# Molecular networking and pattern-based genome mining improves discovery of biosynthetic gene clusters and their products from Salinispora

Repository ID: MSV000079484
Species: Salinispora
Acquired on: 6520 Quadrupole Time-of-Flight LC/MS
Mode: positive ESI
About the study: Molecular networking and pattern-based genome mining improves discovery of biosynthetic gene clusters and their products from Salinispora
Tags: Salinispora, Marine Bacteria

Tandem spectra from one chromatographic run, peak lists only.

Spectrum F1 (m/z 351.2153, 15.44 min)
ProductMz	279.160	280.165	337.221	111.118	333.189	236.126	118.076	124.972	153.084	231.070	279.699	119.087	275.756	201.011	134.105	154.076	261.150	244.134	351.212	186.138	279.215	127.056
Intensity	100	96	65	63	51	50	45	44	38	27	25	22	20	20	18	13	13	12	12	12	12	12

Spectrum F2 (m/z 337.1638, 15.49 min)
ProductMz	277.133	123.117	153.091	142.076	193.049	111.080	105.038	134.060	123.080	185.093	141.071	153.122	337.162	129.067	156.088	177.114	128.063	163.108	169.017	117.073	109.068	108.088
Intensity	100	88	80	77	55	54	54	44	41	41	40	37	36	29	29	29	27	26	25	22	22	21

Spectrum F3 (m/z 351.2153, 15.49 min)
ProductMz	279.159	173.090	193.103	109.062	204.148	334.201	179.105	107.081	259.722	265.992	144.065	181.003	115.052	262.147	280.158	235.128	262.104	151.123	130.117	141.083	292.122	196.015
Intensity	100	85	84	68	58	52	46	46	46	45	45	43	38	38	37	36	32	22	20	19	18	17

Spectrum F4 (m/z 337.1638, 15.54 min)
ProductMz	141.074	105.069	130.076	195.129	123.045	111.075	179.084	162.107	151.081	157.064	132.057	185.006	182.094	145.059	171.121	206.031	119.087	218.032	199.114	153.126	124.009	112.085
Intensity	100	85	37	37	32	29	28	27	25	23	23	18	18	18	17	17	16	16	16	15	15	15

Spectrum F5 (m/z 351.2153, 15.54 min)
ProductMz	279.157	126.945	333.207	201.088	111.081	107.080	296.228	261.146	158.057	206.964	105.066	163.088	254.059	262.147	175.036	119.082	121.098	144.082	138.093	284.785	121.027	133.081
Intensity	100	57	55	54	49	43	38	32	30	27	26	24	22	21	19	17	16	16	14	13	12	12

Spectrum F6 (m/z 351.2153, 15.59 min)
ProductMz	280.153	293.137	185.026	279.152	108.083	134.994	133.096	334.202	105.070	165.095	132.087	119.052	333.198	129.064	262.151	182.082	293.215	278.934	221.799	145.101	199.996	280.216
Intensity	100	82	74	64	49	48	46	42	37	36	30	25	25	22	17	17	16	15	12	11	10	9

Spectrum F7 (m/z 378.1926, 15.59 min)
ProductMz	117.073	194.115	131.090	123.077	129.071	111.077	134.058	244.953	189.123	133.094	121.107	153.092	141.065	363.245	100.954	143.085	125.090	275.981	161.092	147.076	169.047	123.044
Intensity	100	70	62	60	57	54	44	44	42	40	39	29	28	28	23	21	20	18	17	16	14	12

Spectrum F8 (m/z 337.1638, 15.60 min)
ProductMz	105.072	124.082	149.097	107.089	147.111	115.048	183.118	133.063	142.074	132.056	266.057	219.106	125.059	108.090	245.056	210.062	207.086	125.852	333.677	135.118	102.063	106.946
Intensity	100	95	85	59	54	48	42	41	38	37	32	30	28	23	19	15	9	8	8	7	6	6

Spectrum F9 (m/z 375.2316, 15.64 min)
ProductMz	165.088	138.075	195.094	111.079	105.072	107.040	347.214	195.050	152.998	136.059	163.070	107.083	181.109	159.075	137.060	259.107	303.147	109.102	153.087	182.123	209.114	151.073
Intensity	100	14	12	10	9	7	7	7	7	6	6	6	5	5	4	4	4	3	3	3	3	3

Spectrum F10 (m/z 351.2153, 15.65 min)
ProductMz	122.104	178.074	333.209	315.174	149.052	133.979	121.068	309.248	144.089	105.070	262.844	129.088	279.148	148.988	280.148	120.086	201.072	133.065	261.147	113.975	121.129	252.761
Intensity	100	90	76	67	66	65	64	54	54	48	46	38	37	37	30	27	25	23	22	21	19	18

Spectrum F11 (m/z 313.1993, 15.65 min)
ProductMz	109.065	111.077	103.055	165.063	153.090	105.070	150.101	112.076	239.030	219.065	153.147	101.054	105.092	165.183	109.120	279.158	276.729	162.118	280.911
Intensity	100	64	45	34	25	23	22	21	19	13	7	6	6	6	5	5	5	4	4

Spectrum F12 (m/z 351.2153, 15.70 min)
ProductMz	279.155	123.076	261.144	270.149	174.108	181.085	137.002	173.133	215.109	112.988	123.108	287.095	160.998	103.049	279.890	279.241	137.027	316.068	124.938	239.093	173.910	226.979
Intensity	100	87	73	71	55	44	39	31	26	24	24	23	22	22	21	13	12	11	10	9	9	8

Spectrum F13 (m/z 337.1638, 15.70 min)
ProductMz	141.065	107.088	134.098	105.064	121.063	109.101	129.067	152.104	277.134	119.090	153.120	159.082	149.087	278.030	123.065	103.054	138.001	145.100	141.099	161.093	196.140	215.137
Intensity	100	61	59	59	55	52	50	50	44	41	39	35	34	34	34	33	31	28	28	27	24	23

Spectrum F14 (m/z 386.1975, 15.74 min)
ProductMz	126.019	109.062	330.168	112.040	143.087	105.071	100.040	109.097	109.028	156.092	107.090	182.084	142.081	172.116	117.074	312.159	177.120	131.088	222.108	111.084	201.162	204.103
Intensity	100	71	55	54	51	47	43	38	35	35	32	31	30	28	26	25	25	25	24	23	22	21

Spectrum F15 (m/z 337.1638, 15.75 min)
ProductMz	145.098	129.067	145.060	107.080	121.098	234.832	163.073	137.085	195.112	141.188	135.078	217.123	199.141	157.098	105.067	151.068	146.044	118.071	206.089	142.073	160.121	215.135
Intensity	100	79	79	76	76	75	67	65	51	51	44	43	39	36	36	33	31	30	30	30	28	27

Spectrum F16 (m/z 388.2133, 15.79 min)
ProductMz	126.019	100.038	131.082	173.125	105.072	330.174	109.066	117.070	107.088	169.106	147.114	225.086	222.110	159.115	196.119	121.073	212.149	123.077	213.152	134.107	331.177	189.079
Intensity	100	35	30	24	19	19	15	15	13	12	12	11	9	9	9	9	9	9	8	8	7	7

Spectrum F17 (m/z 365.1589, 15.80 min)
ProductMz	105.072	110.034	176.107	140.107	121.064	160.090	157.090	208.082	126.022	149.098	105.106	119.044	164.977	164.068	220.109	110.063	126.067	305.122	135.011	121.156	141.978	120.035
Intensity	100	64	62	46	41	33	32	30	29	28	21	20	17	17	16	16	12	12	9	5	5	5

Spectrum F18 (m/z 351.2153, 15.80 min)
ProductMz	109.068	206.097	309.243	178.085	107.088	171.126	102.117	172.987	105.066	135.116	334.205	184.118	162.131	186.067	171.172	140.138	241.029	119.091	133.091	261.139	309.330	109.103
Intensity	100	94	87	66	61	54	39	37	35	34	34	31	30	27	23	19	17	16	16	15	15	10

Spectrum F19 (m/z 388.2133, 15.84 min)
ProductMz	171.049	126.016	152.063	100.041	162.098	148.061	207.119	151.068	173.129	177.086	169.101	168.089	181.008	269.036	137.043	132.095	207.029	112.041	204.105	156.120	109.058	133.102
Intensity	100	100	82	79	77	63	54	50	50	48	48	47	47	41	41	39	39	37	37	37	36	34

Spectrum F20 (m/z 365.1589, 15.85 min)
ProductMz	155.039	121.059	305.132	105.067	108.091	274.084	132.082	191.011	123.078	161.056	125.977	186.112	173.129	139.084	165.046	120.051	123.018	124.964	107.081	246.111	103.052	205.122
Intensity	100	73	68	58	58	51	49	49	46	45	38	33	33	29	24	22	21	18	16	15	15	14

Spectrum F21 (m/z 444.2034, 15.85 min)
ProductMz	126.018	143.085	145.099	105.065	247.012	119.085	193.100	139.043	110.060	210.108	159.081	237.087	384.183	244.105	158.099	167.078	121.067	426.192	156.093	112.043	224.139	268.128
Intensity	100	41	31	30	28	24	20	19	17	16	15	15	12	12	12	12	11	11	11	11	10	10

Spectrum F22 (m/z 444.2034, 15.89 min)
ProductMz	126.017	105.072	145.103	152.062	157.107	143.080	426.192	131.086	169.065	123.082	384.180	156.090	267.104	129.065	203.099	121.065	180.159	211.113	427.187	221.131	109.058	182.104
Intensity	100	37	24	23	21	18	18	16	16	15	14	14	13	12	12	11	10	10	10	10	10	10

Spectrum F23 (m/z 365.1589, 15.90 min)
ProductMz	110.031	134.985	246.124	101.052	165.043	166.118	240.049	305.139	143.083	165.879	149.036	258.040	193.155	251.048	173.081	272.055	306.849	180.779	215.046	156.096	111.079	247.148
Intensity	100	70	56	46	35	30	22	20	19	17	16	16	15	14	11	11	9	8	7	7	6	6

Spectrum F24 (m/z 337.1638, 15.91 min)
ProductMz	181.074	270.270	109.065	107.081	219.112	125.093	177.091	156.095	105.069	269.069	187.036	131.082	180.863	177.030	227.063	168.087	311.805	234.126	322.154	183.118	154.065	189.034
Intensity	100	98	96	65	56	54	54	52	49	48	42	30	28	22	15	14	14	13	12	12	11	9

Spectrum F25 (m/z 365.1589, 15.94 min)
ProductMz	305.139	165.052	211.078	185.072	147.998	121.060	307.141	180.074	121.023	306.127	148.052	158.096	245.108	149.838	122.052	126.013	202.077	306.759	362.914	165.198	253.986	305.250
Intensity	100	40	38	36	35	34	29	23	21	19	16	16	13	12	12	9	9	7	6	6	6	5

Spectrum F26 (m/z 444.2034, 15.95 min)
ProductMz	236.861	211.109	152.040	133.096	199.118	310.167	426.193	127.020	224.164	305.060	145.095	243.108	126.058	204.111	144.078	370.153	195.080	173.091	155.084	107.091	179.090	203.146
Intensity	100	64	51	42	41	37	37	35	28	28	27	26	26	26	23	23	23	22	21	21	20	18

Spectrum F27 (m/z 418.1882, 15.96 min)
ProductMz	170.109	108.021	142.073	157.110	203.087	128.059	131.085	136.055	143.087	261.086	126.019	182.109	109.062	341.160	173.100	169.108	107.082	137.049	159.121	117.067	149.017	175.041
Intensity	100	63	56	50	46	42	41	40	40	40	40	39	37	33	31	31	28	28	28	27	27	25

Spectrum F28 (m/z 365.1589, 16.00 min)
ProductMz	305.133	365.158	306.143	245.115	119.086	248.169	114.969	217.074	151.924	151.122	123.100	253.169	151.959	116.042	306.193	213.802	137.094	180.086	190.088	153.989	189.160	306.793
Intensity	100	94	88	88	79	62	51	50	29	25	19	18	18	17	15	14	13	12	12	12	12	11

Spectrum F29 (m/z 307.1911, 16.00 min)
ProductMz	107.084	265.049	105.069	145.058	137.100	179.089	145.098	109.066	203.149	109.099	235.059	173.102	132.051	121.066	191.017	125.097	130.081	189.013	171.047	141.072	153.045	159.081
Intensity	100	72	49	46	45	41	39	39	32	27	26	26	25	22	21	19	19	19	18	18	17	16

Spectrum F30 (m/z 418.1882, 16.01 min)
ProductMz	145.101	126.020	125.065	171.115	181.060	142.079	117.065	175.069	116.057	169.102	157.097	194.092	140.034	179.083	173.131	107.084	196.096	119.086	136.087	160.080	221.083	123.081
Intensity	100	96	89	88	59	58	56	54	49	47	46	45	45	43	42	42	41	39	39	37	36	36

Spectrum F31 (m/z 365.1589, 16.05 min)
ProductMz	305.133	165.046	306.130	107.044	154.120	121.073	117.067	193.088	180.074	109.065	105.032	114.950	142.074	234.180	332.900	222.156	157.081	308.164	234.218	179.084	110.045	148.073
Intensity	100	33	32	29	28	26	23	23	21	20	18	13	12	11	10	8	7	7	7	6	6	6

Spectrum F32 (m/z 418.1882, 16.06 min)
ProductMz	171.113	103.049	126.017	145.101	135.083	215.148	226.078	109.064	130.076	125.091	100.036	233.128	159.121	128.064	180.080	183.118	186.103	157.063	179.076	123.077	146.105	165.012
Intensity	100	99	95	83	82	76	74	72	71	70	66	62	61	59	58	56	55	55	54	53	53	51

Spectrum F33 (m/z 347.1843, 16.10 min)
ProductMz	107.082	141.070	158.052	147.079	347.182	123.045	237.123	205.114	133.977	134.063	329.187	227.048	123.069	151.018	183.033	121.148	141.135	158.111	165.807	140.889	192.126	103.102
Intensity	100	87	63	61	57	43	41	40	22	20	17	13	13	12	10	10	9	8	8	6	6	6

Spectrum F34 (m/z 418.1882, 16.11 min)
ProductMz	107.083	169.100	181.064	195.112	157.098	112.039	163.072	126.024	100.038	153.071	179.081	145.106	103.042	105.074	183.077	379.127	172.040	159.113	115.055	336.150	296.138	140.041
Intensity	100	88	87	84	83	81	75	72	71	69	67	66	62	62	61	59	59	54	53	53	51	49

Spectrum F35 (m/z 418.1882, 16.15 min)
ProductMz	100.039	126.018	108.089	143.086	119.086	105.069	128.057	107.082	144.089	112.039	220.089	133.098	171.119	154.049	208.112	218.100	161.139	193.109	165.072	113.042	156.091	245.017
Intensity	100	55	47	46	45	45	41	34	33	32	30	30	28	27	23	22	22	20	19	19	19	18

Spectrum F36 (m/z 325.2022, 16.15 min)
ProductMz	219.127	159.115	132.084	119.086	185.125	167.057	129.071	120.087	155.013	109.068	143.085	123.078	133.099	133.057	142.076	121.100	116.061	140.046	201.122	148.121	107.085	164.999
Intensity	100	98	83	79	57	56	51	50	50	47	43	42	40	40	38	38	35	34	34	32	29	29

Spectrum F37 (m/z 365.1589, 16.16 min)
ProductMz	195.057	228.043	170.001	179.019	123.078	256.141	163.116	304.832	122.992	187.110	119.091	156.097	183.063	192.087	286.133	131.097	304.912	308.153	150.989	304.744	277.927	205.900
Intensity	100	93	93	83	72	72	68	60	39	36	29	25	24	21	17	17	15	15	14	14	14	9

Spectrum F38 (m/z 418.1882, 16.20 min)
ProductMz	126.017	197.093	105.071	143.083	107.086	165.068	109.066	112.039	155.089	141.070	156.098	168.091	100.041	177.081	145.101	157.100	158.109	131.085	194.104	237.120	173.097	169.109
Intensity	100	70	67	65	52	44	44	41	37	31	27	27	26	26	26	26	25	24	22	21	21	20

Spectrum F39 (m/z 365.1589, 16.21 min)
ProductMz	121.070	122.974	261.147	305.239	165.050	124.081	198.988	123.044	139.071	305.135	111.080	166.964	185.091	307.133	121.123	305.179	307.908	172.074	292.142	123.077	201.026	155.084
Intensity	100	83	65	61	58	51	50	46	45	36	29	29	23	16	16	15	15	14	14	13	12	12

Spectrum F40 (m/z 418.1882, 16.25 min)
ProductMz	126.018	155.085	165.072	143.082	142.077	145.099	183.081	157.096	129.068	181.107	179.085	128.063	105.068	156.095	159.115	180.089	100.040	141.069	119.086	171.116	212.148	117.070
Intensity	100	48	47	43	42	41	38	35	34	33	33	32	32	31	30	30	28	28	28	27	26	26

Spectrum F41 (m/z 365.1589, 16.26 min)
ProductMz	189.124	133.066	162.079	186.109	123.044	228.104	127.011	349.160	133.101	120.048	245.112	117.067	167.063	281.150	144.095	145.098	119.096	199.004	190.087	123.071	235.132	160.095
Intensity	100	68	59	58	50	33	29	29	28	26	25	22	21	20	19	19	18	17	16	16	15	14

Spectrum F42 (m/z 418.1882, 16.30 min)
ProductMz	126.019	156.090	105.070	143.084	112.039	142.076	179.081	167.080	141.069	157.101	133.098	145.096	159.118	159.074	144.091	119.084	165.067	193.104	173.116	145.065	169.105	155.089
Intensity	100	43	42	35	31	21	19	18	18	17	16	16	16	16	15	15	15	14	14	13	13	13

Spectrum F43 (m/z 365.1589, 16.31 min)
ProductMz	156.091	111.082	109.027	167.054	248.111	306.141	305.128	112.085	166.054	225.142	249.132	139.070	163.882	347.179	137.048	161.059	309.100	275.078	201.091	152.151	161.008	163.110
Intensity	100	78	53	47	42	41	34	29	29	28	27	27	24	23	21	21	21	21	20	19	19	19

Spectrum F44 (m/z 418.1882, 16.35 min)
ProductMz	126.017	105.069	197.125	155.082	142.075	157.101	165.064	166.078	109.103	178.074	181.071	137.093	180.080	179.082	145.097	169.100	156.090	167.081	173.129	269.141	129.054	150.073
Intensity	100	82	56	41	38	32	32	31	30	30	30	30	28	28	28	28	27	27	25	25	24	23

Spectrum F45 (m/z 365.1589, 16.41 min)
ProductMz	305.142	214.073	171.095	131.058	218.072	189.030	180.075	207.011	183.115	127.056	163.110	187.106	120.973	198.111	233.980	171.127	137.090	230.114	214.145	121.002	351.865	187.168
Intensity	100	64	51	50	45	44	38	34	31	30	30	26	25	24	18	18	15	11	8	8	7	7

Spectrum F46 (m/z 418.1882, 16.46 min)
ProductMz	126.018	159.117	197.132	165.068	126.050	117.069	159.076	216.095	119.084	156.086	107.083	127.019	183.081	133.102	171.113	141.070	142.073	137.060	121.065	340.156	222.089	155.080
Intensity	100	32	29	27	26	22	22	22	18	17	16	16	15	15	14	14	14	13	13	13	13	13

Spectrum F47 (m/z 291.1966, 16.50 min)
ProductMz	105.072	109.066	107.086	119.086	116.061	115.057	109.099	103.052	129.067	210.099	202.132	137.099	173.130	123.083	176.155	117.068	132.092	215.141	199.155	104.061	125.092	105.026
Intensity	100	63	48	46	44	42	42	32	28	23	22	22	21	18	18	18	15	15	14	13	13	13

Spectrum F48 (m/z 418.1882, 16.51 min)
ProductMz	126.018	119.086	157.095	109.066	163.073	144.080	100.039	138.069	105.072	107.086	243.075	112.039	110.065	111.081	254.114	199.110	117.071	155.084	205.123	178.056	141.974	180.989
Intensity	100	71	43	37	37	37	35	34	33	29	28	26	25	24	23	23	23	23	22	21	20	19

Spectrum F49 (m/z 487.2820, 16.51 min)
ProductMz	181.134	137.071	182.138	153.138	134.095	163.127	139.075	487.289	180.125	159.112	307.161	120.087	110.050	469.272	107.978	151.088	111.070	162.115	105.067	133.100	138.078	308.159
Intensity	100	47	23	15	11	8	7	7	6	6	5	5	5	4	4	4	4	4	4	4	4	3

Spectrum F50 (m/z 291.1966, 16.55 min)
ProductMz	109.060	105.067	150.105	104.061	147.079	109.099	107.054	129.067	155.087	178.075	121.097	130.080	179.995	145.061	116.060	115.053	117.068	175.111	111.080	118.075	121.062	131.087
Intensity	100	74	55	54	52	45	41	37	36	35	33	31	31	29	26	21	21	20	19	18	18	17

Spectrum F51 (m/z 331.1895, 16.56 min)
ProductMz	118.069	216.076	204.072	128.014	137.091	122.078	121.102	259.084	111.080	143.968	315.033	110.958	208.863	199.093	271.324	300.167	169.009	305.669	100.118	207.923
Intensity	100	86	63	58	55	50	48	47	27	13	11	10	10	10	9	9	9	9	9	9

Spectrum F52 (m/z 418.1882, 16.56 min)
ProductMz	126.019	119.085	105.071	143.086	167.082	112.039	131.084	117.069	153.061	141.071	109.064	111.044	108.088	155.083	147.075	120.088	188.112	128.062	129.073	100.038	165.059	236.074
Intensity	100	44	41	40	36	28	27	27	22	22	20	20	20	20	19	18	18	18	17	17	16	16

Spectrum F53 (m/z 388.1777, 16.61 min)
ProductMz	126.025	105.072	208.110	109.064	145.108	164.965	119.088	137.056	145.062	115.052	140.071	171.113	175.075	187.118	181.096	161.072	138.981	107.055	142.084	121.102	181.036	132.090
Intensity	100	81	71	61	58	50	43	43	41	37	37	35	35	27	24	22	20	18	18	17	17	17

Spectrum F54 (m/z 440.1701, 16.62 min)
ProductMz	120.966	270.138	315.142	171.110	297.159	164.100	145.091	109.068	199.075	249.175	192.987	102.053	333.051	152.066	169.088	199.101	161.000	180.990	141.049	107.090	315.965	166.089
Intensity	100	52	48	42	34	32	32	30	28	27	23	21	19	19	18	15	15	13	12	10	9	9

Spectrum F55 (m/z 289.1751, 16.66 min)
ProductMz	105.066	131.086	108.093	100.014	213.137	152.002	249.120	145.911	107.086	111.076	202.119	254.092	158.107	270.991	143.078	254.124	223.913	241.060	191.089	133.079	195.248	107.120
Intensity	100	85	81	63	53	37	34	31	31	26	24	24	22	21	19	17	14	14	13	12	12	11

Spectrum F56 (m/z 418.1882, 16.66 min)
ProductMz	126.019	105.070	119.084	100.039	165.065	167.087	169.102	141.069	116.061	166.078	131.084	181.104	121.065	312.147	161.094	195.105	185.123	145.095	154.076	127.050	145.068	215.144
Intensity	100	59	50	45	43	42	41	39	33	33	33	29	28	28	27	26	26	25	25	24	24	22

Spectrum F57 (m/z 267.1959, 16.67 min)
ProductMz	109.101	111.073	133.994	155.087	133.100	106.976	103.051	147.077	167.074	208.017	123.081	253.103	189.103	122.106	109.143	148.015	138.094	129.003	129.081	253.153	241.828	107.040
Intensity	100	79	71	62	58	53	47	45	38	33	20	20	17	15	13	13	10	9	7	7	6	5

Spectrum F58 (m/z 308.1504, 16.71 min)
ProductMz	109.065	126.017	127.020	128.059	105.066	107.092	121.099	123.111	133.069	100.039	154.056	195.120	177.903	116.062	147.034	235.104	106.074	147.121	191.139	128.020	125.094	133.103
Intensity	100	53	49	43	38	25	24	23	21	19	18	17	17	16	14	12	11	11	10	10	8	8

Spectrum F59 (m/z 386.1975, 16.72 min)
ProductMz	126.012	141.070	283.264	108.085	186.104	121.104	135.116	169.105	137.057	156.086	117.068	147.094	143.080	159.059	173.137	161.051	127.072	176.063	265.143	251.145	159.118	227.141
Intensity	100	85	77	55	53	47	46	42	40	36	35	33	31	31	31	29	28	28	26	26	24	23

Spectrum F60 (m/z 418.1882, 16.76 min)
ProductMz	126.019	155.082	142.079	177.087	119.085	145.101	171.115	157.103	402.143	105.069	218.105	130.075	107.085	129.069	183.109	128.063	154.978	209.091	141.070	100.073	206.110	109.069
Intensity	100	35	34	32	31	26	24	24	23	22	22	21	21	16	16	15	15	15	15	14	13	13

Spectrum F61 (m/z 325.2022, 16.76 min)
ProductMz	105.069	147.116	133.101	100.048	119.086	109.064	107.082	121.099	129.069	159.116	143.079	137.096	157.096	142.078	145.104	106.076	132.096	117.068	110.068	166.076	108.094	148.121
Intensity	100	85	73	59	58	45	44	40	37	37	37	36	31	29	29	26	21	19	19	18	17	17

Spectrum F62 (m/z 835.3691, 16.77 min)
ProductMz	359.167	153.084	294.155	817.424	375.213	247.101	504.173	233.141	121.063	230.161	126.021	112.040	246.075	266.025	626.207	435.272	213.127	452.203	261.114	322.140	199.021	828.376
Intensity	100	90	76	73	68	65	63	62	57	55	54	54	53	52	52	51	51	48	46	46	45	45

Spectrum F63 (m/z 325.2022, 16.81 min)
ProductMz	105.068	119.086	107.085	135.116	158.105	109.100	103.050	144.098	100.046	159.120	121.103	130.075	129.065	128.061	109.062	207.140	162.133	137.096	177.132	131.078	132.094	194.120
Intensity	100	74	72	47	47	42	42	41	40	36	35	35	34	34	34	32	31	30	29	26	26	26
